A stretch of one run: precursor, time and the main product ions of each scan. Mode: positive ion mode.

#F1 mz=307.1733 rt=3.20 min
113.0609:999 125.0551:102 143.0719:128 143.1101:136 153.0888:119 177.1161:106 183.1080:60 189.1147:102 197.0871:115 223.0938:94 261.1677:111 264.0755:102 289.1046:119

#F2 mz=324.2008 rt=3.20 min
113.0600:999 114.0625:164 115.0548:96 139.0770:100 177.1002:123 179.0695:105 179.1254:91 181.0496:68 204.1129:119 219.1081:91 222.1489:64 238.0607:100 249.0277:201 259.1034:119 261.1387:164 271.1251:73 277.0630:68 286.1393:173 307.1689:255 308.1296:68 308.1737:146 324.1994:137

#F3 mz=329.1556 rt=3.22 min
95.0869:85 133.1091:56 149.0576:45 149.0990:85 157.0828:77 165.0884:67 191.0836:40 209.1485:61 237.0389:51 243.0399:51 253.1334:83 257.1638:32 263.1317:48 265.1418:72 267.1201:43 269.1027:35 272.1035:72 281.1757:37 291.1946:67 293.1247:43 293.1569:59 295.1500:75 295.1808:75 309.0465:43 310.1468:45 310.2205:72 311.1858:69 312.1632:64 313.0646:69 313.1809:48 327.1341:61 327.2133:56 329.1582:999

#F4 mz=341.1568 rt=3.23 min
133.0333:196 140.0441:339 170.0548:259 177.0474:187 181.0311:285 183.1002:187 209.1110:205 215.0446:241 222.2264:125 233.1579:303 235.0165:223 245.0279:232 265.0735:250 276.0830:187 281.1022:294 311.1858:214 317.0661:232 323.3773:268 333.0571:161 339.1743:232 339.2165:205 341.1550:999

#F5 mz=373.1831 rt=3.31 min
141.8572:36 170.1128:57 186.1467:69 191.0805:78 206.0892:120 233.0784:81 234.8543:102 259.1054:75 267.0154:45 280.1542:87 285.1731:42 299.0661:48 320.0049:72 326.1688:87 327.1623:66 329.0669:48 331.0750:48 333.0637:54 341.6851:45 343.1334:48 347.1699:51 355.1335:69 371.1704:45 373.1827:999

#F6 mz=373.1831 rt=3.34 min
132.0999:161 142.9981:128 177.0101:122 184.0740:117 185.1374:72 202.1940:189 218.1511:155 229.0705:78 233.0725:117 249.0717:83 251.1062:94 257.1155:166 267.0384:111 273.1093:72 300.1176:83 323.0189:122 330.1953:111 339.2282:111 341.1261:144 343.0857:144 355.0887:89 357.1368:105 371.1054:122 373.1834:999

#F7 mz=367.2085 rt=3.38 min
122.0932:87 123.0457:97 158.0792:145 165.1396:106 209.0735:179 212.0500:130 221.0256:106 221.0730:92 221.1441:125 234.1167:111 236.1015:111 238.1531:188 241.0662:150 242.1217:101 251.0938:116 251.1263:261 257.0807:121 268.1137:125 272.0936:145 277.1362:121 281.1154:236 283.7829:130 291.1673:116 300.1421:154 302.0703:111 308.0495:193 309.1690:116 315.1575:116 329.2156:135 347.1815:116 350.2049:154 362.2019:106 365.1385:183 365.1986:232 365.2397:174 367.2109:999

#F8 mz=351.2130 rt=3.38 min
101.0599:136 110.1065:123 123.1186:175 173.1552:195 194.1904:162 217.1318:123 223.0941:117 245.0184:188 249.1474:71 250.1417:130 285.0861:201 323.0872:130 333.1963:97 334.1955:123 335.2010:136 349.1630:117 349.2664:71 351.2097:999

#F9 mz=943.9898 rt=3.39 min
89.0005:236 265.0702:173 301.1089:263 311.1154:191 314.1225:236 348.1099:182 351.1783:154 388.1583:164 418.1548:145 423.1010:182 429.1812:136 456.1490:209 463.1125:245 481.1518:118 487.3044:191 504.1128:173 517.0680:209 549.1782:145 574.6688:145 593.2005:127 606.9378:245 623.1418:309 662.3774:209 663.1619:136 668.2333:136 699.5730:136 770.0333:182 771.1942:245 778.2061:191 797.7661:173 804.7504:173 879.7386:227 901.9866:164 903.0515:272 940.2924:173 943.9995:999

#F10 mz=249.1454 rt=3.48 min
167.0694:136 200.9498:227 201.1051:76 203.0764:235 207.1397:227 240.0650:189 249.1433:999

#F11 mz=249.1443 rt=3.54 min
95.0830:184 101.0639:214 110.1045:143 160.0559:244 177.0500:83 187.1319:107 193.1234:172 209.1110:143 230.2145:143 249.1463:999

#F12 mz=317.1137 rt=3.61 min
85.0254:250 107.0488:999 115.0400:200 133.0494:166 140.0228:250 158.9940:225 170.9961:216 171.1042:258 176.0339:266 182.9930:450 185.0456:358 189.0108:308 191.0258:216 194.0433:258 197.0816:200 201.0048:266 203.0106:250 207.0226:192 208.0497:200 216.1060:325 219.0169:183 220.0231:183 230.9917:183 231.0129:300 231.0644:208 232.1645:250 259.1251:275 260.1006:258 267.0408:291 273.1096:258 275.0548:291 282.9985:275 283.1693:383 291.0405:233 299.1588:208 309.0424:225

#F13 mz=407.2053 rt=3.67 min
145.1135:259 197.0060:148 197.1011:204 208.1213:305 233.1151:398 243.1266:231 245.1492:240 249.1059:287 251.1268:389 258.8044:55 271.1776:139 274.9225:278 283.0518:333 299.1387:185 301.1017:176 302.9464:130 307.0992:278 307.1446:157 319.1507:176 333.0603:250 341.1482:194 347.1405:102 387.1973:287 389.2032:166 389.2534:111 391.1811:240 403.3186:92 405.1687:398 407.2108:999

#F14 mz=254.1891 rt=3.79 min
83.0482:300 129.0935:380 165.0943:327 177.1610:177 188.1518:248 197.0841:318 198.9224:195 224.1359:168 225.1478:150 229.0733:150 234.9580:416 235.1290:256 236.0583:221 236.9464:283 254.1868:999

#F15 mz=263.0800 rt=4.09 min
162.1030:624 165.0524:437 179.1148:687 184.0876:479 199.1642:583 209.0417:416 213.0747:999 214.2100:333 216.1233:541 217.0818:458 219.0875:250 223.0552:687 243.1638:250 245.0712:354 246.8828:604 257.1092:271 259.0319:354 261.1082:583 261.1420:354

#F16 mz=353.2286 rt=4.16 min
93.0682:213 97.0699:174 133.0560:103 153.0911:180 165.1239:232 169.0909:161 173.0998:200 175.9834:148 182.1229:155 183.0378:206 207.1827:148 209.1538:110 211.0589:103 225.0133:155 235.1107:142 243.0829:122 246.9107:174 258.9547:155 259.7212:39 273.1354:161 287.0695:200 295.1870:110 303.0223:239 319.1930:84 334.2386:168 335.0874:174 335.2260:206 342.2006:110 351.2103:239 353.2310:999

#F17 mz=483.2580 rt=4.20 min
102.0975:230 106.0549:141 109.0641:109 137.0669:199 147.1163:147 167.0644:128 199.0433:128 239.1466:154 243.1079:205 247.1719:218 252.0601:141 265.1251:199 270.0670:205 275.1569:243 297.1442:128 297.1854:199 307.1027:109 341.1776:211 343.1521:128 345.0768:115 361.1411:128 367.2141:135 389.9491:109 399.0067:135 410.1462:109 411.2480:160 437.2593:166 445.1191:115 462.2425:109 463.2621:141 465.1929:154 465.2745:109 480.2998:141 481.1425:141 481.2849:301 483.2577:999

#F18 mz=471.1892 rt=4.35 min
125.0930:270 137.0832:216 159.0771:207 165.0985:261 171.0962:342 178.0636:243 189.0326:270 193.1592:252 209.0475:315 210.1171:216 227.0547:603 245.0730:486 257.0709:414 257.0996:243 263.0797:495 267.1589:252 273.0830:333 283.0863:243 297.8518:225 301.0567:297 301.0915:369 305.0749:216 313.1488:333 315.1148:225 319.1060:666 320.0870:216 341.0636:234 378.4614:234 382.6571:306 391.2519:225 412.9622:243 419.2833:243 430.8864:342 437.2427:288 469.2738:216 471.1905:999

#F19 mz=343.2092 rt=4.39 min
105.0380:153 125.0942:158 131.0719:129 173.0816:104 181.0120:109 184.1253:114 220.1055:158 240.0991:129 253.0601:109 263.0828:89 265.1736:84 267.1034:69 267.9308:134 285.1093:114 289.1712:143 293.2197:84 296.2248:139 297.9514:104 311.1678:148 321.0675:84 327.1732:143 341.2657:84 343.2084:999

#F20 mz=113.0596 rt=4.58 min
113.0417:287 113.0602:999

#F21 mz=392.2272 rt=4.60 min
113.0597:999 113.1320:21 114.0636:113 114.8777:18 115.0634:51 125.0953:19 127.0788:23 157.0842:20 174.0998:22 228.0650:20 245.1407:50 261.1003:21 262.1923:15 263.2026:15 271.0466:21 273.8966:16 276.1623:23 278.0851:21 295.1567:18 296.9350:10 299.0148:16 305.1064:16 335.1244:19 339.0146:27 347.2148:19 354.9576:21 355.2353:18 372.2421:17 375.2045:36 376.2030:15 377.3273:13 383.2068:34 392.2277:123

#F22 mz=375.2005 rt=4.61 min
113.0606:999 113.0861:114 114.0616:75 121.1006:81 121.8557:39 135.0807:50 137.0623:95 139.0747:89 151.0799:92 177.1082:117 213.0981:42 233.0635:56 243.1205:28 253.0699:75 277.0963:61 281.0686:64 300.1316:97 305.2455:28 317.1404:53 322.9045:70 342.1680:72 352.6800:75 356.2457:50 357.1032:22 373.1148:64 373.1841:28 373.2687:45

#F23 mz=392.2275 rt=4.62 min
75.0668:26 113.0603:999 114.0622:43 123.1053:34 150.0560:25 152.1122:28 157.0864:32 161.1333:37 177.0154:32 187.0391:22 189.0928:25 191.0367:31 194.1208:32 211.0650:24 216.0297:35 239.1590:14 245.1372:31 258.0681:25 265.1413:20 289.1758:25 297.1408:28 303.1995:20 304.6681:50 314.9134:32 334.2207:43 363.8863:26 368.2452:25 373.2300:25 374.1887:20 374.2349:17 375.2084:31 376.1984:28 385.0685:16 392.2314:232

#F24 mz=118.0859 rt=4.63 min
117.0672:183 118.0866:999

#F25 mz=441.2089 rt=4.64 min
95.0868:208 109.0746:153 175.0998:116 189.1285:178 207.0311:98 213.1098:190 231.0522:135 248.0860:165 249.0782:110 251.1284:153 264.0822:153 265.1415:208 268.1658:86 273.0667:165 283.1592:123 291.0551:104 300.0178:215 351.2155:141 354.1664:196 359.0628:98 369.2168:116 386.1559:129 387.7542:153 397.2070:116 399.2060:110 405.2609:178 420.1934:104 420.9122:141 423.2320:123 423.3262:92 425.4226:92 438.1930:92 439.1732:123 439.2341:178 439.2658:159 441.2072:999

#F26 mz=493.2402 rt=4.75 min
171.0960:131 181.0789:137 185.0695:126 216.1407:126 250.1884:137 252.0883:126 261.1353:166 264.1205:160 268.0969:171 282.2011:171 284.1818:171 293.1342:120 293.1752:143 297.0650:114 311.1606:154 315.0580:120 316.1193:120 331.2198:108 334.1657:177 349.7683:120 368.1875:126 372.8104:126 418.0563:114 423.0428:171 431.7586:120 439.2810:143 449.1951:171 457.2504:114 458.1579:177 458.2900:137 466.9681:108 475.2413:114 477.1186:114 477.2926:131 491.2982:211 493.2383:999

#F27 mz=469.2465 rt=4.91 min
108.0537:272 133.0655:239 137.0950:215 148.1182:223 149.1281:165 171.0808:289 203.1498:157 209.1111:289 214.0966:182 219.0982:206 225.1065:157 227.1278:198 237.1186:231 239.1254:314 245.1370:322 251.1160:231 267.1234:198 274.1144:239 279.1191:231 298.9359:190 313.1316:198 320.1658:264 358.8216:182 359.1649:215 371.2019:206 383.2968:157 387.1664:157 389.1910:157 393.2008:173 417.6665:322 433.7731:264 449.1666:182 451.2879:182 467.2321:231 467.2533:231 469.2407:999

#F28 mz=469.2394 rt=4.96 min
87.0442:241 113.0598:225 151.0700:216 163.1162:183 185.1319:166 192.1115:125 197.0395:241 211.0706:166 240.1330:142 243.1544:142 263.1280:200 265.1347:275 269.0892:216 273.1586:200 286.1055:175 308.1295:241 314.8567:142 326.8851:250 331.8038:166 335.1386:142 371.0785:200 397.1391:191 397.8737:142 403.2344:183 406.2633:142 411.2317:133 417.2385:225 425.6727:291 432.8313:150 437.2425:175 442.7189:216 444.1279:216 450.2639:142 454.3467:250 467.2615:375 469.2409:999

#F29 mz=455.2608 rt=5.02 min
139.1425:166 151.0992:220 171.1219:118 189.1664:150 203.1037:91 210.0532:118 211.0935:113 217.1371:172 222.9626:145 233.8693:107 239.1230:360 245.1487:145 259.3168:75 273.1648:150 274.1103:134 295.1497:124 296.1113:140 298.1401:118 311.2587:161 341.0262:64 351.1736:107 391.0228:81 393.2231:140 398.8470:102 404.1822:156 421.2176:118 422.1746:161 434.2281:113 435.2163:113 441.2404:64 446.0937:204 453.1695:113 453.2538:140 453.2855:107 453.3279:97 455.2617:999

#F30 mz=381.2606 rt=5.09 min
99.0420:248 211.0015:205 251.1474:248 261.2097:196 262.0440:85 263.0799:248 265.1934:239 266.1184:196 290.2030:205 344.1233:205 344.2156:145 355.1452:196 363.2334:299 365.1146:188 365.2060:290 365.2440:137 379.2206:248 381.2612:999

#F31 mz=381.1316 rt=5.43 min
97.0306:211 109.1014:229 126.0971:126 184.0711:126 197.0868:138 199.1302:84 228.1368:241 243.1697:205 270.9936:277 288.2211:144 291.1905:114 306.0283:84 337.0222:169 348.7708:241 374.0880:72 375.0592:217 376.8780:60 377.1138:102 379.2349:223 381.1332:999

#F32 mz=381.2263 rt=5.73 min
95.0867:191 137.1041:245 159.0118:136 167.0694:209 184.1226:209 206.0264:263 227.0644:236 239.0356:164 255.1108:209 259.0894:218 287.2013:191 299.1282:118 303.1473:173 317.1542:227 327.1371:191 336.1675:173 362.0422:200 378.9069:173 379.2121:263 381.2244:999

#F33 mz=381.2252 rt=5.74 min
89.0605:96 107.9604:103 109.1015:96 124.0838:96 125.1286:55 201.0826:84 237.1642:125 252.9746:74 263.0861:67 301.1915:32 313.7340:71 314.9592:35 315.3162:39 321.2423:51 333.1510:122 352.9789:106 356.1476:71 359.1191:61 365.2398:80 373.1876:84 379.1900:93 379.2443:61 381.2234:999

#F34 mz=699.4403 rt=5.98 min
81.0692:82 129.0957:106 135.0759:86 191.1025:96 199.1134:86 221.1199:110 227.1633:86 245.0772:79 331.1981:79 338.8821:72 362.0951:82 380.9135:72 386.0065:99 391.1806:92 391.2121:82 393.1643:72 401.1294:75 437.1798:82 439.7110:96 441.2491:82 451.1176:72 468.2557:103 476.1360:103 511.3409:157 523.3807:72 529.3386:75 541.2489:82 542.3197:89 579.3365:92 641.2715:127 662.4786:82 667.3519:89 681.4238:99 696.3922:113 697.3558:120 699.4425:999

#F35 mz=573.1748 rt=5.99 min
175.1470:114 244.0776:76 249.1439:80 281.1418:145 301.1016:84 305.1896:57 306.2446:99 373.9073:69 381.0770:80 385.2402:57 402.2353:57 439.2102:76 441.4920:61 451.1306:65 454.2873:111 484.9240:76 502.2850:76 503.8350:103 521.9878:72 531.3705:107 541.2816:103 545.6177:111 551.1768:99 552.3462:88 553.2780:61 553.4092:76 555.0688:76 555.2800:72 556.2941:88 557.3279:99 557.3655:65 562.2754:145 568.0940:69 571.3025:76 571.3358:88 573.1724:999

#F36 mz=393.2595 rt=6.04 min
95.0810:239 149.0964:154 181.1274:179 209.1368:239 227.1636:171 258.7532:51 327.0150:154 331.2602:179 336.8655:273 368.6849:111 373.1494:230 374.2581:196 377.3272:128 391.2582:324 393.2651:999

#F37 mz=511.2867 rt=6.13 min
93.0702:87 115.0014:174 134.0134:97 199.1389:138 239.1207:133 253.0729:77 273.1682:123 295.1461:102 298.1888:108 313.0431:87 336.0435:138 375.6732:108 385.1817:143 414.8948:108 441.1073:97 464.8537:87 466.2459:67 467.0977:118 469.2522:133 471.3252:97 475.3850:118 479.0175:87 482.3227:77 491.2971:179 495.2802:61 502.3299:113 502.3700:77 504.2823:138 507.5045:179 508.0099:184 509.2136:118 509.2780:149 509.3109:118 509.3283:77 509.3408:82 511.2882:999

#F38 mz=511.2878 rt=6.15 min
109.1036:156 127.0764:125 139.1145:112 164.1173:137 193.1674:162 213.1328:137 239.1256:350 256.0946:119 261.0357:162 265.1347:194 275.0346:150 283.8362:219 293.2026:150 295.1483:169 296.1512:137 305.2557:131 309.1371:162 321.2388:156 352.7806:150 356.2716:169 360.9328:194 395.1335:137 398.1995:162 444.9089:125 447.2938:119 460.2791:250 494.2922:137 495.3243:144 497.3564:181 499.4994:244 507.4880:162 507.9738:187 509.2403:125 509.3221:131 509.3707:212 511.2891:999

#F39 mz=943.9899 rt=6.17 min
139.0817:157 203.1722:244 213.0486:173 257.1060:236 305.1028:197 306.0950:150 339.1282:236 342.9603:197 385.9405:173 415.1627:228 415.3128:244 422.9778:157 461.3139:197 471.1178:220 506.0325:189 511.2814:197 518.7717:189 537.8403:189 561.2751:212 571.0268:157 637.3498:252 644.3674:150 667.8519:173 679.2793:173 713.1644:228 742.4813:189 767.9839:157 777.3502:157 788.8918:173 873.9412:197 912.2545:181 923.0167:244 940.5698:189 941.5379:315 941.6357:165 943.9918:999

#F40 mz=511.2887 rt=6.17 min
127.1124:277 161.1359:260 165.1267:143 173.1420:319 188.1547:218 203.1098:176 211.0997:302 233.1577:218 239.1158:185 247.1645:269 248.1674:193 255.0887:235 256.2765:277 269.0861:168 295.1463:243 302.9984:176 333.1730:176 346.2061:176 351.1929:134 360.3506:143 370.3501:227 395.2644:218 423.2154:235 426.2320:134 444.2247:160 451.3127:143 459.8480:210 493.3101:151 498.4499:353 507.9966:201 508.3108:344 509.3156:210 509.3239:143 509.3467:285 509.4070:235 511.2877:999

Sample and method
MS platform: maXis
Study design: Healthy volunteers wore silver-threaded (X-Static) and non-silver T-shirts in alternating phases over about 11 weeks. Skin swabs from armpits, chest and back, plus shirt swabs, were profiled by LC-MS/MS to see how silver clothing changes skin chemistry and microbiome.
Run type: blank
Method: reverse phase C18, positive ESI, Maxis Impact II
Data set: Lululemon clothes study
